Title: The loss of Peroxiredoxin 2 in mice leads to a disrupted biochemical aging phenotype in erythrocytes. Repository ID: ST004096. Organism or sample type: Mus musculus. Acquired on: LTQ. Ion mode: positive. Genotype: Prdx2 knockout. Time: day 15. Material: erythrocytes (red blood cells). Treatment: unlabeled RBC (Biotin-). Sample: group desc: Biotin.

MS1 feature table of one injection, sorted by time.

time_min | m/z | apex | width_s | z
5.41 | 481.5 | 2.5e4 | 4 | -
5.41 | 192.2 | 1.9e4 | 7 | -
5.41 | 674.4 | 1.9e4 | 2 | -
5.41 | 761.5 | 1.7e4 | 3 | -
5.41 | 736.3 | 1.7e4 | 4 | -
5.41 | 707.2 | 1.6e4 | 4 | -
5.42 | 534.3 | 4.1e4 | 3 | -
5.42 | 495.5 | 3.7e4 | 3 | -
5.42 | 515.3 | 1.8e4 | 5 | -
5.42 | 589.7 | 1.8e4 | 5 | -
5.42 | 740.6 | 1.3e4 | 3 | -
5.42 | 743.5 | 7.6e4 | 8 | -
5.42 | 316.2 | 5.2e4 | 8 | -
5.42 | 687.9 | 1.8e4 | 4 | -
5.42 | 905.0 | 1.8e4 | 1 | -
5.42 | 649.7 | 1.5e4 | 3 | -
5.43 | 805.7 | 8.8e4 | 5 | -
5.43 | 263.3 | 6.7e4 | 2 | -
5.43 | 808.6 | 5.6e4 | 3 | -
5.43 | 352.3 | 4.7e4 | 6 | -
5.43 | 285.3 | 4.2e4 | 4 | -
5.43 | 800.7 | 4.0e4 | 6 | -
5.43 | 855.5 | 3.2e4 | 5 | -
5.43 | 700.4 | 3.2e4 | 6 | -
5.43 | 701.5 | 3.0e4 | 5 | -
5.43 | 586.2 | 2.8e4 | 5 | -
5.43 | 755.8 | 2.6e4 | 7 | -
5.43 | 602.4 | 2.1e4 | 4 | -
5.43 | 848.6 | 1.9e4 | 2 | -
5.44 | 438.3 | 6.1e4 | 3 | -
5.44 | 776.5 | 4.5e4 | 6 | -
5.44 | 775.6 | 4.1e4 | 6 | -
5.44 | 645.9 | 2.2e4 | 5 | -
5.44 | 624.0 | 1.6e4 | 4 | -
5.44 | 771.7 | 6.1e4 | 2 | -
5.44 | 460.3 | 5.7e4 | 2 | -
5.44 | 451.2 | 3.8e4 | 4 | -
5.44 | 898.4 | 3.6e4 | 2 | -
5.44 | 612.1 | 3.3e4 | 3 | -
5.44 | 512.3 | 3.3e4 | 3 | -
5.44 | 605.3 | 2.2e4 | 5 | -
5.44 | 601.4 | 2.1e4 | 5 | -
5.44 | 134.2 | 1.3e4 | 3 | -
5.45 | 720.5 | 7.4e4 | 9 | 1
5.45 | 778.1 | 4.2e4 | 4 | -
5.45 | 854.5 | 4.1e4 | 3 | -
5.45 | 728.5 | 3.5e4 | 5 | -
5.45 | 714.5 | 2.7e4 | 3 | -
5.45 | 540.5 | 2.4e4 | 3 | -
5.45 | 436.1 | 8.6e4 | 2 | -
5.45 | 766.5 | 8.3e4 | 2 | -
5.45 | 653.9 | 8.1e4 | 2 | -
5.45 | 549.2 | 7.0e4 | 3 | -
5.45 | 379.3 | 6.8e4 | 2 | -
5.45 | 409.2 | 5.6e4 | 7 | -
5.45 | 637.3 | 5.1e4 | 2 | -
5.45 | 554.4 | 5.0e4 | 4 | -
5.45 | 683.6 | 5.0e4 | 2 | -
5.45 | 721.5 | 4.1e4 | 12 | -
5.45 | 859.5 | 2.8e4 | 3 | -
5.45 | 696.0 | 2.4e4 | 3 | -
5.45 | 514.0 | 2.4e4 | 5 | -
5.45 | 716.6 | 2.2e4 | 3 | -
5.45 | 823.4 | 2.1e4 | 3 | -
5.45 | 777.4 | 1.8e4 | 2 | -
5.46 | 550.3 | 9.1e4 | 2 | -
5.46 | 841.5 | 4.0e4 | 4 | -
5.46 | 734.5 | 3.9e4 | 2 | -
5.46 | 684.6 | 3.6e4 | 4 | -
5.46 | 799.7 | 3.2e4 | 4 | -
5.46 | 725.4 | 2.6e4 | 4 | -
5.46 | 682.7 | 1.8e4 | 3 | -
5.46 | 881.6 | 1.5e4 | 3 | -
5.47 | 552.5 | 8.9e4 | 2 | -
5.47 | 424.1 | 8.4e4 | 4 | -
5.47 | 802.2 | 3.3e4 | 4 | -
5.47 | 701.7 | 3.0e4 | 2 | -
5.47 | 862.5 | 2.8e4 | 4 | -
5.47 | 699.6 | 2.7e4 | 3 | -
5.47 | 499.4 | 2.6e4 | 12 | -
5.47 | 647.0 | 2.5e4 | 6 | -
5.47 | 643.5 | 2.0e4 | 3 | -
5.48 | 375.3 | 8.5e4 | 2 | -
5.48 | 407.4 | 7.6e4 | 5 | -
5.48 | 319.3 | 6.3e4 | 5 | -
5.48 | 628.5 | 5.7e4 | 2 | -
5.48 | 852.5 | 5.6e4 | 3 | -
5.48 | 326.3 | 5.1e4 | 2 | -
5.48 | 876.4 | 3.5e4 | 4 | -
5.48 | 719.9 | 3.3e4 | 4 | -
5.48 | 718.1 | 3.1e4 | 5 | -
5.48 | 738.3 | 1.5e4 | 5 | -
5.48 | 570.5 | 1.5e4 | 5 | -
5.48 | 587.2 | 1.4e4 | 6 | -
5.48 | 511.9 | 6.5e4 | 5 | -
5.48 | 850.5 | 5.8e4 | 2 | -
5.48 | 369.4 | 5.3e4 | 3 | -
5.48 | 578.7 | 5.0e4 | 2 | -
5.48 | 718.8 | 4.4e4 | 3 | -
5.48 | 310.2 | 4.2e4 | 5 | -
5.48 | 761.5 | 3.7e4 | 5 | -
5.48 | 510.3 | 3.6e4 | 4 | -
5.48 | 713.6 | 3.1e4 | 4 | -
5.48 | 627.4 | 2.5e4 | 2 | -
5.48 | 738.9 | 2.5e4 | 3 | -
5.48 | 240.2 | 2.5e4 | 18 | -
5.48 | 869.7 | 2.1e4 | 3 | -
5.48 | 214.5 | 2.0e4 | 6 | -
5.48 | 663.1 | 1.8e4 | 4 | -
5.48 | 867.9 | 1.8e4 | 4 | -
5.48 | 873.6 | 1.7e4 | 2 | -
5.48 | 153.2 | 1.5e4 | 10 | -
5.49 | 608.1 | 3.8e4 | 4 | -
5.49 | 778.5 | 3.5e4 | 6 | -
5.49 | 783.4 | 3.4e4 | 3 | -
5.49 | 513.2 | 3.3e4 | 5 | -
5.49 | 857.4 | 2.5e4 | 4 | -
5.49 | 131.2 | 1.8e4 | 11 | -
5.49 | 193.1 | 1.6e4 | 3 | -
5.49 | 505.3 | 8.5e4 | 2 | -
5.49 | 321.2 | 5.2e4 | 6 | -
5.49 | 491.6 | 3.7e4 | 7 | -
5.49 | 160.4 | 3.3e4 | 4 | -
5.49 | 713.1 | 2.6e4 | 5 | -
5.49 | 658.3 | 2.4e4 | 3 | -
5.49 | 178.2 | 2.3e4 | 3 | -
5.49 | 710.5 | 2.1e4 | 3 | -
5.49 | 250.2 | 2.0e4 | 4 | -
5.49 | 698.4 | 1.5e4 | 5 | -
5.50 | 500.2 | 9.0e4 | 3 | -
5.50 | 302.1 | 8.8e4 | 2 | -
5.50 | 303.2 | 5.9e4 | 2 | -
5.50 | 844.5 | 3.3e4 | 4 | -
5.50 | 692.7 | 2.3e4 | 3 | -
5.50 | 212.2 | 2.3e4 | 9 | -
5.50 | 749.1 | 2.3e4 | 2 | -
5.50 | 227.2 | 2.0e4 | 9 | -
5.50 | 492.1 | 1.8e4 | 5 | -
5.50 | 258.1 | 1.8e4 | 9 | -
5.50 | 614.2 | 1.6e4 | 4 | -
5.50 | 653.6 | 1.4e4 | 2 | -
5.51 | 320.2 | 8.6e4 | 4 | -
5.51 | 516.3 | 5.4e4 | 2 | -
5.51 | 560.3 | 4.0e4 | 2 | -
5.51 | 648.4 | 3.4e4 | 3 | -
5.51 | 514.3 | 2.5e4 | 6 | -
5.51 | 788.3 | 1.3e4 | 4 | -
5.51 | 403.4 | 4.5e4 | 5 | -
5.51 | 604.3 | 4.0e4 | 5 | -
5.51 | 609.5 | 3.5e4 | 7 | -
5.51 | 565.5 | 3.3e4 | 2 | -
5.51 | 759.6 | 3.1e4 | 9 | -
5.51 | 369.5 | 3.1e4 | 2 | -
5.51 | 697.3 | 2.4e4 | 2 | -
5.51 | 906.6 | 2.0e4 | 5 | -
5.52 | 476.3 | 5.4e4 | 2 | -
5.52 | 511.2 | 3.1e4 | 5 | -
5.52 | 350.3 | 2.4e4 | 5 | -
5.53 | 205.1 | 5.2e4 | 24 | -
5.53 | 437.4 | 4.7e4 | 5 | -
5.53 | 404.1 | 4.5e4 | 4 | -
5.53 | 705.9 | 3.7e4 | 10 | -
5.53 | 688.3 | 2.6e4 | 5 | -
5.53 | 672.2 | 2.6e4 | 5 | -
5.53 | 235.2 | 1.7e4 | 2 | -
5.53 | 249.3 | 1.6e4 | 3 | -
5.53 | 264.3 | 1.2e4 | 7 | -
5.53 | 453.3 | 6.5e4 | 6 | -
5.53 | 722.5 | 5.1e4 | 2 | -
5.53 | 368.3 | 5.0e4 | 7 | -
5.53 | 638.9 | 4.9e4 | 2 | -
5.53 | 344.4 | 4.8e4 | 3 | -
5.53 | 605.5 | 3.8e4 | 5 | -
5.53 | 540.2 | 3.7e4 | 2 | -
5.53 | 580.1 | 3.2e4 | 2 | -
5.53 | 776.5 | 3.1e4 | 5 | -
5.53 | 600.3 | 3.0e4 | 4 | -
5.53 | 581.5 | 2.9e4 | 3 | -
5.53 | 622.5 | 2.5e4 | 6 | -
5.53 | 611.3 | 2.4e4 | 9 | -
5.53 | 574.4 | 2.2e4 | 7 | -
5.53 | 711.7 | 2.1e4 | 2 | -
5.53 | 750.7 | 1.8e4 | 4 | -
5.53 | 654.4 | 1.8e4 | 8 | -
5.53 | 191.2 | 1.7e4 | 2 | -
5.53 | 577.5 | 1.5e4 | 7 | -
5.54 | 680.4 | 8.8e4 | 4 | 1
5.54 | 375.3 | 8.3e4 | 2 | -
5.54 | 823.6 | 7.2e4 | 2 | -
5.54 | 809.8 | 6.7e4 | 4 | -
5.54 | 822.7 | 6.6e4 | 2 | -
5.54 | 432.4 | 6.2e4 | 4 | -
5.54 | 821.7 | 5.9e4 | 2 | -
5.54 | 594.3 | 5.8e4 | 2 | -
5.54 | 780.5 | 5.7e4 | 5 | 1
5.54 | 334.4 | 5.5e4 | 2 | -
5.54 | 343.3 | 5.4e4 | 3 | -
5.54 | 820.6 | 5.2e4 | 4 | -
5.54 | 854.6 | 5.0e4 | 2 | -
5.54 | 337.3 | 4.9e4 | 4 | -
5.54 | 706.5 | 4.3e4 | 7 | -
5.54 | 844.1 | 4.2e4 | 5 | -
5.54 | 798.6 | 4.1e4 | 5 | 1
5.54 | 801.5 | 3.5e4 | 5 | -
5.54 | 705.5 | 3.4e4 | 7 | -
5.54 | 800.7 | 3.3e4 | 2 | -
5.54 | 561.4 | 3.2e4 | 5 | -
5.54 | 853.7 | 3.0e4 | 3 | -
5.54 | 621.4 | 3.0e4 | 2 | -
5.54 | 612.3 | 2.9e4 | 6 | -
5.54 | 644.3 | 2.9e4 | 4 | -
5.54 | 863.7 | 2.8e4 | 3 | -
5.54 | 668.4 | 2.6e4 | 2 | -
5.54 | 736.3 | 2.4e4 | 2 | -
5.54 | 572.4 | 2.3e4 | 3 | -
5.54 | 567.9 | 2.2e4 | 3 | -
5.54 | 188.1 | 2.0e4 | 4 | -
5.54 | 632.2 | 2.0e4 | 3 | -
5.54 | 281.2 | 1.9e4 | 7 | -
5.55 | 767.8 | 7.9e4 | 3 | -
5.55 | 517.6 | 7.3e4 | 2 | -
5.55 | 512.3 | 6.1e4 | 2 | 1
5.55 | 770.5 | 5.7e4 | 4 | 1
5.55 | 392.2 | 5.1e4 | 8 | -
5.55 | 663.4 | 5.1e4 | 2 | -
5.55 | 858.6 | 5.1e4 | 4 | 1
5.55 | 335.2 | 4.7e4 | 3 | -
5.55 | 747.6 | 4.1e4 | 5 | -
5.55 | 839.7 | 3.9e4 | 5 | -
5.55 | 378.4 | 3.8e4 | 3 | -
5.55 | 649.5 | 3.3e4 | 3 | -
5.55 | 830.9 | 3.2e4 | 5 | -
5.55 | 642.3 | 2.6e4 | 7 | -
5.55 | 237.3 | 2.1e4 | 3 | -
5.55 | 630.4 | 2.1e4 | 3 | -
5.55 | 902.5 | 1.9e4 | 7 | -
5.55 | 905.1 | 1.2e4 | 12 | -
5.55 | 243.3 | 8.0e4 | 2 | -
5.55 | 766.6 | 7.6e4 | 2 | -
5.55 | 337.0 | 7.4e4 | 6 | -
5.55 | 172.4 | 5.6e4 | 4 | -
5.55 | 468.2 | 5.3e4 | 5 | -
5.55 | 636.4 | 5.0e4 | 4 | -
5.55 | 333.2 | 4.8e4 | 3 | -
5.55 | 473.4 | 4.7e4 | 2 | -
5.55 | 244.2 | 3.6e4 | 2 | -
5.55 | 685.4 | 3.5e4 | 2 | -
5.55 | 586.3 | 3.3e4 | 5 | -
5.55 | 884.4 | 2.4e4 | 6 | -
5.55 | 788.4 | 2.2e4 | 4 | -
5.55 | 764.4 | 2.1e4 | 3 | -
5.55 | 725.3 | 2.0e4 | 5 | -
5.55 | 765.8 | 2.0e4 | 5 | -
5.55 | 687.7 | 2.0e4 | 4 | -
5.55 | 716.5 | 1.8e4 | 4 | -
5.55 | 914.1 | 1.6e4 | 4 | -
5.56 | 385.3 | 7.1e4 | 2 | -
5.56 | 380.3 | 6.8e4 | 2 | -
5.56 | 412.5 | 6.1e4 | 4 | -
5.56 | 424.2 | 5.7e4 | 2 | -
5.56 | 339.2 | 4.9e4 | 1 | -
5.56 | 297.3 | 4.9e4 | 4 | -
5.56 | 664.4 | 4.0e4 | 4 | -
5.56 | 349.5 | 3.9e4 | 3 | -
5.56 | 313.3 | 3.8e4 | 5 | -
5.56 | 841.7 | 2.8e4 | 4 | -
5.56 | 564.4 | 2.5e4 | 7 | -
5.56 | 872.4 | 2.3e4 | 3 | -
5.56 | 639.8 | 2.3e4 | 3 | -
5.56 | 670.5 | 2.1e4 | 3 | -
5.56 | 876.3 | 1.9e4 | 7 | -
5.56 | 618.3 | 1.9e4 | 4 | -
5.56 | 741.2 | 1.8e4 | 3 | -
5.56 | 688.7 | 1.8e4 | 7 | -
5.56 | 598.1 | 1.7e4 | 4 | -
5.56 | 194.3 | 1.2e4 | 3 | -
5.57 | 292.2 | 7.1e4 | 1 | -
5.57 | 328.2 | 6.9e4 | 3 | -
5.57 | 341.3 | 5.7e4 | 3 | -
5.57 | 751.9 | 4.7e4 | 3 | -
5.57 | 505.8 | 4.6e4 | 2 | -
5.57 | 877.4 | 4.2e4 | 2 | -
5.57 | 578.4 | 4.0e4 | 4 | 1
5.57 | 808.1 | 3.8e4 | 3 | -
5.57 | 831.8 | 3.6e4 | 13 | -
5.57 | 736.7 | 3.5e4 | 3 | -
5.57 | 848.4 | 3.3e4 | 6 | -
5.57 | 342.2 | 3.0e4 | 12 | -
5.57 | 487.5 | 2.9e4 | 8 | -
5.57 | 451.9 | 2.7e4 | 3 | -
5.57 | 699.7 | 2.5e4 | 6 | -
5.57 | 596.3 | 2.4e4 | 3 | -
5.57 | 525.3 | 2.4e4 | 2 | -
5.57 | 668.9 | 2.3e4 | 3 | -
5.57 | 702.7 | 1.9e4 | 1 | -
5.57 | 623.6 | 1.8e4 | 1 | -
5.57 | 232.1 | 1.8e4 | 4 | -
5.57 | 537.4 | 1.6e4 | 3 | -
5.57 | 918.0 | 1.3e4 | 4 | -
5.57 | 665.5 | 5.7e4 | 3 | 1
5.57 | 869.9 | 5.2e4 | 2 | -
5.57 | 351.2 | 4.1e4 | 4 | -
5.57 | 868.7 | 3.9e4 | 2 | -
5.57 | 864.8 | 3.8e4 | 2 | -
5.57 | 866.3 | 3.7e4 | 3 | -
5.57 | 580.4 | 3.2e4 | 1 | -
5.57 | 508.2 | 2.6e4 | 2 | -
5.57 | 862.5 | 2.3e4 | 3 | 1
5.57 | 500.3 | 2.2e4 | 2 | -
5.57 | 597.1 | 1.6e4 | 3 | -
5.57 | 238.1 | 1.2e4 | 5 | -
5.58 | 366.1 | 6.3e4 | 4 | -
5.58 | 506.2 | 5.4e4 | 3 | -
5.58 | 483.4 | 3.8e4 | 10 | -
5.58 | 352.5 | 2.2e4 | 5 | -
5.58 | 851.5 | 2.0e4 | 3 | -
5.58 | 438.3 | 1.5e4 | 3 | -
5.58 | 270.3 | 8.6e4 | 2 | -
5.58 | 271.3 | 3.6e4 | 2 | -
5.58 | 610.3 | 2.9e4 | 15 | -
5.58 | 240.2 | 1.9e4 | 4 | -
5.58 | 178.2 | 1.7e4 | 5 | -
5.58 | 225.2 | 1.5e4 | 8 | -
5.59 | 695.3 | 6.0e4 | 3 | -
5.59 | 347.2 | 5.0e4 | 2 | -
5.59 | 494.5 | 2.9e4 | 3 | 1
5.59 | 267.3 | 2.4e4 | 3 | -
5.59 | 606.3 | 2.3e4 | 2 | -
5.59 | 218.2 | 1.7e4 | 5 | -
5.59 | 590.4 | 1.2e4 | 2 | -
5.59 | 657.5 | 1.0e4 | 4 | -
5.60 | 167.0 | 8.6e4 | 47 | -
5.60 | 746.5 | 8.1e4 | 6 | -
5.60 | 694.4 | 6.5e4 | 3 | -
5.60 | 679.6 | 3.3e4 | 2 | -
5.60 | 479.1 | 3.1e4 | 4 | -
5.60 | 847.7 | 2.2e4 | 3 | -
5.60 | 272.2 | 2.0e4 | 3 | -
5.60 | 430.5 | 2.0e4 | 2 | -
5.60 | 193.1 | 1.4e4 | 3 | -
5.60 | 115.1 | 1.1e4 | 4 | -
5.60 | 650.4 | 7.9e4 | 2 | 1
5.60 | 857.5 | 7.2e4 | 3 | -
5.60 | 556.3 | 5.1e4 | 2 | -
5.60 | 697.0 | 3.6e4 | 2 | -
5.60 | 682.4 | 3.4e4 | 5 | -
5.60 | 370.2 | 3.1e4 | 7 | -
5.60 | 704.4 | 3.1e4 | 5 | -
5.60 | 702.3 | 2.2e4 | 2 | -
5.60 | 248.2 | 2.1e4 | 2 | -
5.60 | 492.3 | 1.9e4 | 5 | -
5.60 | 137.1 | 1.5e4 | 9 | -
5.60 | 220.1 | 1.5e4 | 2 | -
5.60 | 286.7 | 1.4e4 | 5 | -
5.61 | 685.8 | 3.3e4 | 4 | -
5.61 | 494.2 | 2.4e4 | 2 | -
5.61 | 789.5 | 2.1e4 | 4 | -
5.61 | 158.1 | 1.6e4 | 5 | -
5.61 | 600.4 | 1.3e4 | 2 | -
5.61 | 260.1 | 1.2e4 | 1 | -
5.61 | 875.3 | 1.1e4 | 2 | -
5.62 | 756.5 | 8.0e4 | 6 | -
5.62 | 235.2 | 2.3e4 | 2 | -
5.62 | 892.0 | 2.2e4 | 2 | -
5.62 | 803.9 | 2.1e4 | 2 | -
5.62 | 714.8 | 1.7e4 | 2 | -
5.62 | 514.3 | 1.5e4 | 3 | -
5.62 | 386.1 | 1.4e4 | 3 | -
5.62 | 869.0 | 1.4e4 | 3 | -
5.62 | 404.1 | 6.9e4 | 2 | -
5.62 | 604.3 | 1.6e4 | 4 | -
5.62 | 687.4 | 1.5e4 | 3 | -
5.62 | 701.1 | 1.3e4 | 4 | -
5.63 | 725.6 | 5.3e4 | 3 | -
5.63 | 570.3 | 2.4e4 | 2 | 1
5.63 | 887.2 | 1.5e4 | 6 | -
5.63 | 295.5 | 1.5e4 | 4 | -
5.63 | 145.2 | 1.1e4 | 5 | -
5.64 | 895.5 | 7.6e4 | 2 | -
5.64 | 725.9 | 5.8e4 | 4 | -
5.64 | 526.3 | 3.9e4 | 2 | -
5.64 | 889.5 | 3.4e4 | 3 | -
5.64 | 211.1 | 2.8e4 | 11 | -
5.64 | 349.3 | 2.2e4 | 7 | -
5.64 | 510.4 | 2.0e4 | 8 | -
5.64 | 611.0 | 1.4e4 | 2 | -
5.65 | 282.3 | 7.7e4 | 2 | -
5.65 | 856.1 | 6.4e4 | 4 | -
5.65 | 840.6 | 6.2e4 | 3 | -
5.65 | 854.6 | 5.9e4 | 3 | -
5.65 | 823.5 | 4.3e4 | 2 | -
5.65 | 708.5 | 3.6e4 | 2 | -
5.65 | 870.4 | 3.2e4 | 2 | -
5.65 | 512.1 | 2.8e4 | 2 | -
5.65 | 807.4 | 2.6e4 | 6 | -
5.65 | 541.3 | 2.5e4 | 2 | -
5.65 | 830.4 | 2.2e4 | 6 | -
5.65 | 852.2 | 2.1e4 | 3 | -
5.65 | 844.5 | 2.1e4 | 3 | -
5.65 | 846.4 | 1.9e4 | 8 | -
